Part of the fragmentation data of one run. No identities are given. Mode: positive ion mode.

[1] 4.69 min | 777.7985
peak_mz:84.0822, abundance:35 | peak_mz:110.0703, abundance:31 | peak_mz:120.0801, abundance:92 | peak_mz:129.1036, abundance:100 | peak_mz:159.0904, abundance:56 | peak_mz:167.0930, abundance:21 | peak_mz:173.1278, abundance:22 | peak_mz:187.1425, abundance:32 | peak_mz:233.1632, abundance:24 | peak_mz:257.1124, abundance:35

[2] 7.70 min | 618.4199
peak_mz:165.0891, abundance:33 | peak_mz:247.2055, abundance:48 | peak_mz:267.9461, abundance:33 | peak_mz:291.2319, abundance:56 | peak_mz:393.9704, abundance:29 | peak_mz:455.9889, abundance:29 | peak_mz:477.9901, abundance:48 | peak_mz:540.0078, abundance:100 | peak_mz:558.0057, abundance:27 | peak_mz:618.4149, abundance:27

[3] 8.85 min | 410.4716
peak_mz:143.0049, abundance:12 | peak_mz:159.0081, abundance:10 | peak_mz:163.1083, abundance:10 | peak_mz:164.9822, abundance:10 | peak_mz:171.1487, abundance:21 | peak_mz:189.0037, abundance:12 | peak_mz:214.2521, abundance:16 | peak_mz:240.0856, abundance:11 | peak_mz:285.1627, abundance:11 | peak_mz:410.4706, abundance:100

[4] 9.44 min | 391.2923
peak_mz:87.9983, abundance:4 | peak_mz:121.0295, abundance:6 | peak_mz:147.1234, abundance:4 | peak_mz:149.0270, abundance:100 | peak_mz:150.0320, abundance:16 | peak_mz:158.9696, abundance:4 | peak_mz:167.0415, abundance:4 | peak_mz:184.8925, abundance:4 | peak_mz:251.9186, abundance:4 | peak_mz:389.2658, abundance:12

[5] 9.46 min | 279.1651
peak_mz:123.0829, abundance:13 | peak_mz:149.0275, abundance:100 | peak_mz:150.0265, abundance:21 | peak_mz:201.0513, abundance:13 | peak_mz:202.0686, abundance:14 | peak_mz:203.0940, abundance:13 | peak_mz:205.1034, abundance:17 | peak_mz:218.1114, abundance:20 | peak_mz:219.0644, abundance:19 | peak_mz:233.1343, abundance:27

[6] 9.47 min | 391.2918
peak_mz:85.1079, abundance:10 | peak_mz:121.0288, abundance:14 | peak_mz:149.0267, abundance:100 | peak_mz:150.0271, abundance:13 | peak_mz:165.0331, abundance:11 | peak_mz:227.9824, abundance:10 | peak_mz:352.2650, abundance:10 | peak_mz:389.2083, abundance:12 | peak_mz:389.2540, abundance:14 | peak_mz:391.2911, abundance:20

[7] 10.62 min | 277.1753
peak_mz:141.0739, abundance:11 | peak_mz:149.0236, abundance:100 | peak_mz:172.1024, abundance:19 | peak_mz:179.0829, abundance:11 | peak_mz:191.0844, abundance:11 | peak_mz:193.1038, abundance:13 | peak_mz:194.1632, abundance:12 | peak_mz:201.0464, abundance:22 | peak_mz:219.1029, abundance:11 | peak_mz:235.1366, abundance:11

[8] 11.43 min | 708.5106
peak_mz:439.2051, abundance:18 | peak_mz:495.2675, abundance:83 | peak_mz:496.2708, abundance:27 | peak_mz:551.3297, abundance:100 | peak_mz:552.3314, abundance:46 | peak_mz:607.3906, abundance:84 | peak_mz:608.3960, abundance:31 | peak_mz:609.3929, abundance:17 | peak_mz:663.4546, abundance:81 | peak_mz:664.4541, abundance:19

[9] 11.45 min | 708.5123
peak_mz:439.2032, abundance:34 | peak_mz:495.2672, abundance:75 | peak_mz:496.2684, abundance:32 | peak_mz:551.3278, abundance:100 | peak_mz:552.3306, abundance:57 | peak_mz:607.3890, abundance:88 | peak_mz:608.3923, abundance:25 | peak_mz:609.4010, abundance:17 | peak_mz:663.4545, abundance:47 | peak_mz:664.4587, abundance:32

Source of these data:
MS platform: maXis
Sample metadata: run type: blank; method: RPLC positive mode, maXis impact HD
Dataset: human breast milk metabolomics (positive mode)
